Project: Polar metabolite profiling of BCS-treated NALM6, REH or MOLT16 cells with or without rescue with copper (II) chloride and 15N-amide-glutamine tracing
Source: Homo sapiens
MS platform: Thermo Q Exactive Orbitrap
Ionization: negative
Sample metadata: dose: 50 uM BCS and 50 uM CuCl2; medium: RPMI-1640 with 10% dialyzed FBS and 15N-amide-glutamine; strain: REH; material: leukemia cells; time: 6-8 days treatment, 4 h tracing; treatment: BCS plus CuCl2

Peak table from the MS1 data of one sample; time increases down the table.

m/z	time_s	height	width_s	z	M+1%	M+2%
175.983	404	3.8e5	7	-	-	-
212.019	404	3.6e5	6	-	-	-
233.978	404	3.2e5	7	-	-	-
258.029	404	3.2e5	6	-	-	-
189.993	406	8.3e5	15	-	-	-
396.934	406	6.4e5	28	-	-	-
235.978	406	4.6e5	5	-	-	-
395.757	406	3.9e5	15	-	-	-
88.108	406	3.8e5	6	-	-	-
98.994	406	3.7e5	9	-	-	-
417.951	407	2.7e5	18	-	-	-
605.004	407	2.4e5	16	-	-	-
245.972	407	2.1e5	9	-	-	-
426.955	409	3.5e5	17	-	-	-
202.988	409	3.3e5	7	-	-	-
246.985	409	2.3e5	4	-	-	-
395.031	410	3.4e5	4	-	-	-
84.332	410	3.4e5	6	-	-	-
396.174	410	2.3e5	9	-	-	-
257.877	410	2.0e5	5	-	-	-
395.046	411	2.6e5	8	-	-	-
394.916	412	6.8e5	4	-	-	-
395.023	412	4.4e5	3	-	-	-
472.944	412	4.1e5	3	-	-	-
319.003	412	3.8e5	4	-	-	-
154.996	412	3.0e5	6	-	-	-
274.001	412	2.6e5	10	-	-	-
288.918	412	2.5e5	12	-	-	-
626.953	413	2.5e5	8	-	-	-
813.923	413	1.2e6	36	1	63	-
394.766	413	5.0e5	8	-	-	-
230.009	413	3.2e5	6	-	-	-
273.006	413	2.6e5	4	-	-	-
392.037	413	2.5e5	8	-	-	-
99.009	415	1.9e6	7	-	-	-
413.085	415	3.3e5	16	-	-	-
426.955	415	2.3e5	22	-	-	-
167.989	415	1.8e5	18	-	-	-
368.010	415	1.7e5	7	-	-	-
276.073	416	2.0e5	13	-	-	-
394.759	416	7.9e5	9	-	-	-
834.903	416	3.8e5	19	-	-	-
277.019	416	2.1e5	26	-	-	-
379.979	417	3.2e5	25	-	-	-
588.992	417	2.9e5	9	-	-	-
828.894	417	2.0e5	6	-	-	-
171.140	417	1.8e5	20	-	-	-
166.016	417	1.6e5	9	-	-	-
157.125	419	3.8e5	95	-	-	-
137.106	419	2.8e5	22	-	-	-
123.010	419	2.6e5	9	-	-	-
336.021	419	2.0e5	19	-	-	-
395.179	420	4.3e5	8	-	-	-
307.004	420	1.8e5	13	-	-	-
124.990	420	1.5e5	13	-	-	-
458.903	422	3.3e5	25	-	-	-
246.024	422	4.1e5	23	-	-	-
122.026	422	2.8e5	76	-	-	-
138.972	422	2.7e5	20	-	-	-
108.005	422	2.1e5	4	-	-	-
277.009	423	9.4e5	23	-	-	-
234.034	423	2.9e5	19	-	-	-
608.975	423	2.7e5	18	-	-	-
835.904	423	1.6e5	10	-	-	-
166.056	423	1.6e5	18	-	-	-
75.009	425	1.0e6	12	-	-	-
780.949	425	6.5e5	19	1	42	-
228.994	425	2.0e5	12	-	-	-
275.042	425	1.6e5	4	-	-	-
556.024	426	4.2e5	23	-	-	-
213.983	426	2.6e5	23	-	-	-
568.983	426	1.5e5	3	-	-	-
364.053	427	1.6e5	18	-	-	-
143.000	428	2.2e6	20	1	6	-
217.021	428	1.4e6	28	-	-	-
537.011	428	1.3e6	19	1	25	-
87.009	428	9.6e5	7	-	-	-
122.087	428	9.4e5	20	-	-	-
226.997	428	5.8e5	15	-	-	-
187.023	428	5.6e5	21	-	-	-
123.011	428	2.5e5	29	-	-	-
384.975	429	4.0e5	18	-	-	-
726.994	429	1.9e6	19	1	34	-
116.073	429	8.9e5	20	-	-	-
316.040	429	3.9e5	24	-	-	-
178.073	429	2.1e5	10	-	-	-
295.885	429	2.1e5	22	-	-	-
460.901	429	2.0e5	18	-	-	-
108.005	429	1.6e5	10	-	-	-
254.016	430	7.4e5	13	-	-	-
201.027	431	5.5e5	16	-	-	-
553.005	431	5.0e5	18	1	27	-
347.026	431	4.9e5	16	-	-	-
236.006	431	1.7e5	9	-	-	-
337.042	432	1.4e6	9	1	13	-
354.068	432	2.6e5	5	-	-	-
141.019	432	2.6e5	18	-	-	-
290.069	432	1.5e5	6	-	-	-
381.049	433	1.8e5	10	-	-	-
189.005	434	2.9e5	22	-	-	-
635.059	434	2.7e5	5	-	-	-
527.026	434	2.4e5	7	-	-	-
307.048	434	1.8e5	11	-	-	-
261.043	434	1.7e5	7	-	-	-
152.037	434	1.7e5	6	-	-	-
335.044	435	4.7e5	5	-	-	-
669.047	435	1.5e5	9	-	-	-
323.063	435	1.9e6	12	1	12	5
555.021	435	1.8e6	23	-	-	-
728.992	435	8.9e5	6	1	25	-
134.051	435	6.0e5	9	-	-	-
109.042	435	5.6e5	12	-	-	-
213.089	435	4.6e5	13	-	-	-
121.031	435	4.3e5	86	-	-	-
366.040	435	4.2e5	18	-	-	-
269.078	435	4.1e5	8	-	-	-
782.947	435	3.7e5	4	-	-	-
139.053	435	3.4e5	12	-	-	-
199.074	435	2.6e5	10	-	-	-
377.037	435	2.5e5	5	-	-	-
285.073	435	2.4e5	7	-	-	-
183.972	435	2.1e5	15	-	-	-
368.982	435	2.1e5	6	-	-	-
519.083	435	1.6e5	6	-	-	-
505.003	436	5.7e5	6	-	-	-
386.974	436	3.0e5	7	-	-	-
523.133	436	2.6e5	8	1	20	-
348.030	436	2.2e5	6	-	-	-
389.054	436	2.1e5	7	-	-	-
689.025	436	1.6e5	7	-	-	-
415.100	436	1.6e5	9	-	-	-
153.068	436	2.3e6	9	1	10	-
151.053	436	1.8e6	7	-	-	-
99.009	436	1.6e6	7	-	-	-
177.042	436	1.4e6	35	-	-	-
247.027	436	1.3e6	5	-	-	-
291.009	436	1.2e6	6	-	-	-
557.019	436	9.5e5	6	1	22	-
333.047	436	8.5e5	7	1	28	-
271.058	436	7.0e5	7	-	-	-
116.037	436	6.3e5	10	-	-	-
125.026	436	6.3e5	12	-	-	-
169.063	436	6.3e5	10	-	-	-
133.016	436	6.2e5	9	-	-	-
137.037	436	6.2e5	12	-	-	-
362.043	436	5.7e5	7	-	-	-
291.036	436	5.6e5	10	-	-	-
245.031	436	5.6e5	9	-	-	-
150.069	436	5.4e5	10	-	-	-
457.057	436	5.1e5	7	1	17	-
235.047	436	5.1e5	8	-	-	-
390.050	436	5.0e5	9	-	-	-
393.050	436	4.4e5	6	-	-	-
311.053	436	4.2e5	6	-	-	-
373.023	436	4.2e5	9	-	-	-
774.961	436	3.9e5	6	-	-	-
152.084	436	3.8e5	9	-	-	-
153.993	436	3.8e5	6	-	-	-
246.031	436	3.5e5	4	-	-	-
291.054	436	3.5e5	6	-	-	-
225.053	436	3.4e5	6	-	-	-
463.085	436	3.4e5	7	1	44	-
203.057	436	3.3e5	7	-	-	-
322.998	436	3.0e5	6	-	-	-
91.250	436	3.0e5	6	-	-	-
74.025	436	2.9e5	74	-	-	-
432.062	436	2.9e5	4	-	-	-
423.999	436	2.5e5	7	-	-	-
221.031	436	2.4e5	7	-	-	-
115.042	436	2.4e5	47	-	-	-
202.073	436	2.4e5	9	-	-	-
639.072	436	2.3e5	4	-	-	-
395.046	436	2.3e5	6	-	-	-
351.960	436	2.2e5	6	-	-	-
232.047	436	2.2e5	7	-	-	-
237.062	436	2.2e5	6	-	-	-
231.033	436	2.2e5	3	-	-	-
359.111	436	2.2e5	7	-	-	-
227.068	436	2.1e5	12	-	-	-
301.038	436	2.1e5	6	-	-	-
254.079	436	2.1e5	9	-	-	-
257.012	436	2.0e5	4	-	-	-
377.073	436	1.9e5	10	1	36	-
326.064	436	1.8e5	7	-	-	-
539.008	436	1.7e5	6	-	-	-
447.090	436	1.7e5	7	-	-	-
392.053	436	1.7e5	4	-	-	-
259.130	436	1.7e5	5	-	-	-
383.074	436	1.7e5	8	-	-	-
307.004	436	1.6e5	10	-	-	-
112.042	436	1.5e5	6	-	-	-
229.036	436	1.5e5	13	-	-	-
154.998	436	1.5e5	13	-	-	-
251.067	436	1.5e5	11	-	-	-
378.989	438	1.3e6	7	1	26	-
256.047	438	9.0e5	7	-	-	-
385.090	438	7.9e5	9	1	19	-
287.042	438	6.1e5	10	-	-	-
303.084	438	5.9e5	9	-	-	-
288.976	438	4.0e5	6	-	-	-
